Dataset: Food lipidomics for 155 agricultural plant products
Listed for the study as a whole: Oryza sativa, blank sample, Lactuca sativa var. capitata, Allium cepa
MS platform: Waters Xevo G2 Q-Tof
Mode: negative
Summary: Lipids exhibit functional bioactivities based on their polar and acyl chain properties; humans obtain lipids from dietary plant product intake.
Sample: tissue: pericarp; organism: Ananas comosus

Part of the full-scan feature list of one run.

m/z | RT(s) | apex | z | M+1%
162.840 | 775 | 2.6e2 | - | -
106.042 | 775 | 3.2e2 | - | -
221.839 | 775 | 6.2e2 | - | -
174.957 | 775 | 3.8e2 | - | -
672.474 | 775 | 3.0e2 | - | -
255.825 | 776 | 3.9e2 | - | -
669.451 | 776 | 3.4e2 | - | -
107.021 | 776 | 2.5e2 | - | -
322.719 | 776 | 8.3e2 | - | -
699.504 | 776 | 3.6e2 | - | -
320.719 | 777 | 5.0e2 | - | -
191.022 | 777 | 4.2e2 | - | -
100.931 | 777 | 3.9e2 | - | -
255.829 | 777 | 2.2e2 | - | -
142.883 | 778 | 4.9e2 | - | -
189.865 | 778 | 2.8e2 | - | -
137.007 | 778 | 2.8e2 | - | -
695.466 | 778 | 4.2e2 | - | -
144.882 | 778 | 6.3e2 | - | -
219.845 | 778 | 7.5e2 | - | -
320.714 | 778 | 7.2e2 | - | -
221.844 | 779 | 4.2e2 | - | -
134.033 | 779 | 2.5e2 | - | -
146.966 | 779 | 4.0e2 | - | -
174.957 | 779 | 8.1e2 | - | -
148.053 | 779 | 6.3e2 | - | -
671.466 | 780 | 4.1e2 | - | -
173.009 | 780 | 3.4e2 | - | -
162.843 | 780 | 4.6e2 | - | -
107.024 | 780 | 2.2e2 | - | -
221.841 | 780 | 6.5e2 | - | -
134.036 | 781 | 4.3e2 | - | -
699.493 | 781 | 3.5e2 | - | -
123.062 | 781 | 2.9e2 | - | -
322.715 | 782 | 6.7e2 | - | -
142.881 | 782 | 4.7e2 | - | -
100.933 | 782 | 3.3e2 | - | -
124.054 | 782 | 2.8e2 | - | -
189.860 | 783 | 3.0e2 | - | -
130.967 | 784 | 2.2e2 | - | -
111.011 | 784 | 2.1e2 | - | -
146.965 | 784 | 4.8e2 | - | -
324.715 | 784 | 4.6e2 | - | -
695.468 | 784 | 2.8e2 | - | -
322.718 | 785 | 5.3e2 | - | -
134.038 | 785 | 2.1e2 | - | -
100.935 | 785 | 2.5e2 | - | -
182.840 | 785 | 3.3e2 | - | -
318.719 | 785 | 2.5e2 | - | -
221.845 | 786 | 5.2e2 | - | -
160.844 | 786 | 5.0e2 | - | -
197.805 | 786 | 2.7e2 | - | -
673.476 | 786 | 2.3e2 | - | -
133.015 | 786 | 5.2e2 | - | -
257.818 | 787 | 2.9e2 | - | -
187.862 | 787 | 4.6e2 | - | -
134.036 | 788 | 3.2e2 | - | -
219.844 | 788 | 6.7e2 | - | -
221.841 | 788 | 4.0e2 | - | -
197.810 | 788 | 2.7e2 | - | -
304.914 | 788 | 2.2e2 | - | -
320.721 | 790 | 5.0e2 | - | -
134.866 | 790 | 2.9e2 | - | -
187.858 | 790 | 4.6e2 | - | -
133.015 | 790 | 3.8e2 | - | -
107.026 | 791 | 2.3e2 | - | -
255.822 | 791 | 4.1e2 | - | -
100.931 | 791 | 3.7e2 | - | -
148.055 | 791 | 3.6e2 | - | -
134.035 | 791 | 2.2e2 | - | -
174.959 | 791 | 7.4e2 | - | -
214.881 | 791 | 3.0e2 | - | -
162.840 | 792 | 4.9e2 | - | -
159.065 | 792 | 2.1e2 | - | -
115.004 | 792 | 2.3e2 | - | -
189.859 | 793 | 3.6e2 | - | -
132.870 | 793 | 3.1e2 | - | -
106.040 | 793 | 2.7e2 | - | -
142.883 | 794 | 3.6e2 | - | -
143.866 | 794 | 3.3e2 | - | -
119.025 | 794 | 2.1e2 | - | -
164.835 | 794 | 4.6e2 | - | -
255.822 | 794 | 4.1e2 | - | -
162.836 | 794 | 2.7e2 | - | -
187.867 | 795 | 3.3e2 | - | -
123.053 | 795 | 2.5e2 | - | -
160.842 | 795 | 6.7e2 | - | -
699.503 | 796 | 2.8e2 | - | -
133.015 | 796 | 4.6e2 | - | -
257.822 | 796 | 3.4e2 | - | -
160.845 | 797 | 3.4e2 | - | -
320.717 | 797 | 4.6e2 | - | -
162.835 | 798 | 6.2e2 | - | -
195.811 | 798 | 3.6e2 | - | -
174.959 | 798 | 3.3e2 | - | -
187.855 | 798 | 3.0e2 | - | -
257.817 | 798 | 2.7e2 | - | -
324.718 | 799 | 5.4e2 | - | -
144.882 | 799 | 2.6e2 | - | -
221.843 | 799 | 5.5e2 | - | -
148.050 | 800 | 3.7e2 | - | -
174.957 | 800 | 3.7e2 | - | -
123.057 | 800 | 2.9e2 | - | -
107.025 | 800 | 2.3e2 | - | -
132.870 | 801 | 4.1e2 | - | -
322.715 | 801 | 6.7e2 | - | -
189.861 | 801 | 3.1e2 | - | -
180.922 | 801 | 2.2e2 | - | -
223.843 | 802 | 3.6e2 | - | -
210.950 | 802 | 2.3e2 | - | -
187.862 | 802 | 6.1e2 | - | -
160.844 | 802 | 5.1e2 | - | -
191.023 | 803 | 8.3e2 | - | -
699.492 | 803 | 2.1e2 | - | -
132.865 | 803 | 4.2e2 | - | -
195.814 | 803 | 2.4e2 | - | -
121.041 | 803 | 2.9e2 | - | -
187.858 | 804 | 5.4e2 | - | -
255.822 | 804 | 3.4e2 | - | -
221.843 | 804 | 5.7e2 | - | -
174.960 | 804 | 2.8e2 | - | -
182.925 | 804 | 2.5e2 | - | -
180.924 | 804 | 4.4e2 | - | -
124.055 | 805 | 2.5e2 | - | -
162.841 | 805 | 4.2e2 | - | -
278.737 | 805 | 2.5e2 | - | -
144.878 | 805 | 3.0e2 | - | -
134.040 | 806 | 3.4e2 | - | -
107.028 | 806 | 2.4e2 | - | -
174.955 | 806 | 3.4e2 | - | -
178.975 | 806 | 2.6e2 | - | -
136.863 | 807 | 3.0e2 | - | -
206.975 | 807 | 2.1e2 | - | -
182.918 | 808 | 4.5e2 | - | -
257.825 | 808 | 3.9e2 | - | -
261.889 | 808 | 3.5e2 | - | -
142.883 | 808 | 4.1e2 | - | -
148.056 | 808 | 2.4e2 | - | -
133.011 | 808 | 3.1e2 | - | -
144.884 | 808 | 2.9e2 | - | -
324.715 | 808 | 2.3e2 | - | -
197.807 | 809 | 5.1e2 | - | -
160.843 | 809 | 5.0e2 | - | -
671.457 | 809 | 2.2e2 | - | -
195.814 | 810 | 3.3e2 | - | -
162.836 | 810 | 2.4e2 | - | -
189.853 | 810 | 2.2e2 | - | -
132.868 | 810 | 6.5e2 | - | -
107.026 | 810 | 3.3e2 | - | -
257.818 | 811 | 3.7e2 | - | -
187.862 | 811 | 3.7e2 | - | -
174.955 | 811 | 3.2e2 | - | -
133.009 | 811 | 5.3e2 | - | -
191.022 | 811 | 3.8e2 | - | -
318.717 | 811 | 3.3e2 | - | -
255.819 | 811 | 3.1e2 | - | -
206.969 | 811 | 2.8e2 | - | -
141.871 | 812 | 2.9e2 | - | -
130.041 | 812 | 2.6e2 | - | -
221.846 | 812 | 7.2e2 | - | -
187.865 | 812 | 3.7e2 | - | -
210.949 | 813 | 3.2e2 | - | -
255.823 | 813 | 3.0e2 | - | -
115.002 | 813 | 2.2e2 | - | -
136.862 | 813 | 2.9e2 | - | -
142.044 | 814 | 3.5e2 | - | -
134.868 | 814 | 5.0e2 | - | -
162.841 | 814 | 4.0e2 | - | -
106.041 | 814 | 2.6e2 | - | -
278.742 | 814 | 2.1e2 | - | -
178.980 | 814 | 2.6e2 | - | -
174.957 | 814 | 2.6e2 | - | -
160.839 | 815 | 3.2e2 | - | -
141.871 | 815 | 2.5e2 | - | -
182.919 | 815 | 2.0e2 | - | -
322.717 | 815 | 4.6e2 | - | -
142.883 | 815 | 4.2e2 | - | -
136.052 | 815 | 2.3e2 | - | -
261.897 | 816 | 2.3e2 | - | -
160.842 | 816 | 3.9e2 | - | -
144.883 | 816 | 3.9e2 | - | -
187.861 | 816 | 3.7e2 | - | -
195.811 | 816 | 3.4e2 | - | -
148.048 | 816 | 2.2e2 | - | -
278.740 | 817 | 3.5e2 | - | -
221.847 | 817 | 7.9e2 | - | -
199.806 | 817 | 2.2e2 | - | -
134.865 | 818 | 6.7e2 | - | -
180.920 | 818 | 3.8e2 | - | -
322.712 | 818 | 4.0e2 | - | -
182.926 | 818 | 2.2e2 | - | -
107.025 | 818 | 4.6e2 | - | -
141.868 | 818 | 2.7e2 | - | -
295.044 | 818 | 2.2e2 | - | -
206.974 | 818 | 3.6e2 | - | -
257.822 | 818 | 3.0e2 | - | -
160.837 | 818 | 2.5e2 | - | -
133.013 | 819 | 6.4e2 | - | -
320.716 | 819 | 5.4e2 | - | -
144.880 | 819 | 2.8e2 | - | -
137.009 | 820 | 3.0e2 | - | -
136.860 | 820 | 2.2e2 | - | -
318.723 | 821 | 2.0e2 | - | -
322.715 | 821 | 4.5e2 | - | -
187.862 | 821 | 4.5e2 | - | -
197.806 | 821 | 3.8e2 | - | -
276.740 | 821 | 3.0e2 | - | -
324.716 | 821 | 2.0e2 | - | -
107.024 | 821 | 3.5e2 | - | -
278.739 | 821 | 2.4e2 | - | -
168.891 | 821 | 2.1e2 | - | -
191.020 | 822 | 3.8e2 | - | -
219.846 | 822 | 7.9e2 | - | -
320.720 | 822 | 4.8e2 | - | -
182.838 | 822 | 2.4e2 | - | -
257.823 | 824 | 3.0e2 | - | -
107.023 | 824 | 2.6e2 | - | -
141.868 | 824 | 3.4e2 | - | -
261.889 | 824 | 2.8e2 | - | -
197.807 | 824 | 6.7e2 | - | -
187.864 | 824 | 3.6e2 | - | -
136.864 | 824 | 2.8e2 | - | -
219.847 | 824 | 7.6e2 | - | -
133.017 | 824 | 4.5e2 | - | -
136.859 | 824 | 2.5e2 | - | -
320.708 | 825 | 2.8e2 | - | -
137.012 | 825 | 2.3e2 | - | -
160.846 | 825 | 2.5e2 | - | -
132.867 | 825 | 6.4e2 | - | -
197.811 | 825 | 3.3e2 | - | -
210.952 | 826 | 3.5e2 | - | -
180.926 | 826 | 4.9e2 | - | -
136.054 | 826 | 3.0e2 | - | -
276.738 | 826 | 2.4e2 | - | -
133.012 | 826 | 6.2e2 | - | -
144.880 | 826 | 3.2e2 | - | -
221.844 | 827 | 6.2e2 | - | -
174.959 | 827 | 2.3e2 | - | -
132.871 | 827 | 3.9e2 | - | -
174.954 | 828 | 2.6e2 | - | -
178.976 | 828 | 4.2e2 | - | -
136.860 | 828 | 3.7e2 | - | -
320.711 | 829 | 3.6e2 | - | -
187.862 | 829 | 3.2e2 | - | -
322.715 | 829 | 5.3e2 | - | -
255.820 | 829 | 3.6e2 | - | -
106.037 | 830 | 2.8e2 | - | -
142.881 | 830 | 2.1e2 | - | -
195.809 | 830 | 4.2e2 | - | -
141.872 | 830 | 2.1e2 | - | -
197.809 | 830 | 5.7e2 | - | -
124.052 | 830 | 3.5e2 | - | -
210.951 | 831 | 4.6e2 | - | -
191.017 | 831 | 4.2e2 | - | -
144.883 | 831 | 2.5e2 | - | -
146.941 | 831 | 2.1e2 | - | -
182.921 | 831 | 3.6e2 | - | -
180.929 | 831 | 2.4e2 | - | -
187.859 | 832 | 2.4e2 | - | -
133.013 | 832 | 5.3e2 | - | -
257.817 | 832 | 3.9e2 | - | -
121.041 | 832 | 3.7e2 | - | -
141.021 | 832 | 2.8e2 | - | -
189.857 | 833 | 2.4e2 | - | -
195.813 | 833 | 4.9e2 | - | -
142.885 | 833 | 3.1e2 | - | -
162.836 | 833 | 2.9e2 | - | -
160.843 | 833 | 2.7e2 | - | -
106.042 | 833 | 3.1e2 | - | -
191.024 | 833 | 2.8e2 | - | -
221.841 | 833 | 5.9e2 | - | -
156.057 | 833 | 3.8e2 | - | -
255.830 | 833 | 3.0e2 | - | -
174.954 | 833 | 2.9e2 | - | -
303.944 | 834 | 2.9e2 | - | -
189.861 | 834 | 2.7e2 | - | -
136.861 | 834 | 2.4e2 | - | -
137.010 | 834 | 2.3e2 | - | -
144.880 | 834 | 5.4e2 | - | -
199.806 | 834 | 2.2e2 | - | -
141.868 | 834 | 2.2e2 | - | -
146.879 | 834 | 2.6e2 | - | -
341.052 | 835 | 2.2e2 | - | -
134.866 | 835 | 5.1e2 | - | -
261.892 | 835 | 4.2e2 | - | -
274.745 | 835 | 3.3e2 | - | -
320.717 | 835 | 5.6e2 | - | -
257.817 | 835 | 3.1e2 | - | -
182.914 | 836 | 5.5e2 | - | -
318.712 | 836 | 2.8e2 | - | -
142.880 | 836 | 3.2e2 | - | -
136.863 | 836 | 2.7e2 | - | -
187.861 | 837 | 2.4e2 | - | -
107.023 | 837 | 2.8e2 | - | -
341.046 | 837 | 2.3e2 | - | -
191.021 | 837 | 4.8e2 | - | -
195.809 | 837 | 4.4e2 | - | -
180.924 | 837 | 3.9e2 | - | -
162.839 | 837 | 3.8e2 | - | -
162.843 | 838 | 2.6e2 | - | -
106.043 | 838 | 3.4e2 | - | -
136.859 | 839 | 8.1e2 | - | -
278.746 | 839 | 3.1e2 | - | -
191.020 | 839 | 5.8e2 | - | -
276.739 | 839 | 2.8e2 | - | -
133.011 | 839 | 2.7e2 | - | -
221.843 | 840 | 7.5e2 | - | -
341.915 | 840 | 2.4e2 | - | -
178.974 | 840 | 2.4e2 | - | -
180.922 | 840 | 3.0e2 | - | -
123.057 | 840 | 2.1e2 | - | -
132.868 | 840 | 4.9e2 | - | -
180.928 | 840 | 2.7e2 | - | -
257.822 | 841 | 3.8e2 | - | -
255.821 | 842 | 7.0e2 | - | -
210.951 | 842 | 3.1e2 | - | -
206.971 | 842 | 2.8e2 | - | -
142.883 | 842 | 2.6e2 | - | -
109.041 | 842 | 7.3e2 | - | -
143.866 | 842 | 3.5e2 | - | -
178.979 | 842 | 2.3e2 | - | -
320.716 | 843 | 6.0e2 | - | -
221.844 | 843 | 4.9e2 | - | -
107.024 | 843 | 3.2e2 | - | -
257.819 | 843 | 6.5e2 | - | -
197.809 | 843 | 6.0e2 | - | -
276.738 | 843 | 2.0e2 | - | -
144.879 | 843 | 3.9e2 | - | -
206.974 | 844 | 2.7e2 | - | -
182.917 | 844 | 2.1e2 | - | -
187.858 | 844 | 3.8e2 | - | -
162.838 | 844 | 3.6e2 | - | -
109.043 | 845 | 6.9e2 | - | -
221.841 | 845 | 6.3e2 | - | -
191.020 | 845 | 4.1e2 | - | -
322.718 | 845 | 3.9e2 | - | -
256.960 | 845 | 2.7e2 | - | -
141.867 | 845 | 2.2e2 | - | -
259.817 | 845 | 2.4e2 | - | -
136.860 | 846 | 2.2e2 | - | -
160.841 | 846 | 3.9e2 | - | -
187.861 | 846 | 3.5e2 | - | -
141.870 | 846 | 3.3e2 | - | -
180.921 | 848 | 4.9e2 | - | -
145.048 | 848 | 2.5e2 | - | -
210.951 | 848 | 7.0e2 | - | -
130.040 | 848 | 3.1e2 | - | -
148.051 | 848 | 2.3e2 | - | -
134.034 | 848 | 2.9e2 | - | -
221.846 | 848 | 4.3e2 | - | -
174.957 | 848 | 2.4e2 | - | -
170.880 | 849 | 2.8e2 | - | -
160.846 | 849 | 3.4e2 | - | -
133.014 | 849 | 3.0e2 | - | -
178.978 | 849 | 2.7e2 | - | -
189.857 | 849 | 3.7e2 | - | -
136.862 | 849 | 2.7e2 | - | -
121.042 | 850 | 4.7e2 | - | -
111.009 | 850 | 3.4e2 | - | -
187.859 | 850 | 6.2e2 | - | -
160.838 | 850 | 3.0e2 | - | -
136.048 | 851 | 4.0e2 | - | -
141.865 | 851 | 2.6e2 | - | -
195.812 | 852 | 7.4e2 | - | -
257.820 | 852 | 3.2e2 | - | -
143.866 | 852 | 2.1e2 | - | -
162.839 | 852 | 6.6e2 | - | -
210.949 | 852 | 5.7e2 | - | -
182.837 | 852 | 2.2e2 | - | -
303.939 | 852 | 5.0e2 | - | -
278.734 | 852 | 2.7e2 | - | -
182.920 | 852 | 2.6e2 | - | -
320.717 | 852 | 5.6e2 | - | -
100.931 | 852 | 4.6e2 | - | -
197.809 | 852 | 4.2e2 | - | -
160.843 | 852 | 3.6e2 | - | -
134.037 | 853 | 2.0e2 | - | -
255.819 | 853 | 3.4e2 | - | -
180.924 | 853 | 3.2e2 | - | -
109.038 | 853 | 6.7e2 | - | -
134.865 | 853 | 4.4e2 | - | -
116.028 | 853 | 2.8e2 | - | -
199.804 | 854 | 4.4e2 | - | -
187.861 | 854 | 3.4e2 | - | -
178.982 | 854 | 2.8e2 | - | -
182.839 | 854 | 2.3e2 | - | -
221.842 | 855 | 7.8e2 | - | -
142.881 | 855 | 2.8e2 | - | -
178.973 | 855 | 5.4e2 | - | -
137.008 | 855 | 3.4e2 | - | -
134.868 | 855 | 3.3e2 | - | -
100.934 | 856 | 2.5e2 | - | -
320.722 | 856 | 3.9e2 | - | -
116.028 | 856 | 2.8e2 | - | -
111.009 | 856 | 2.4e2 | - | -
169.879 | 856 | 2.7e2 | - | -
191.017 | 856 | 3.1e2 | - | -
191.023 | 857 | 2.7e2 | - | -
255.821 | 857 | 2.2e2 | - | -
160.843 | 857 | 4.9e2 | - | -
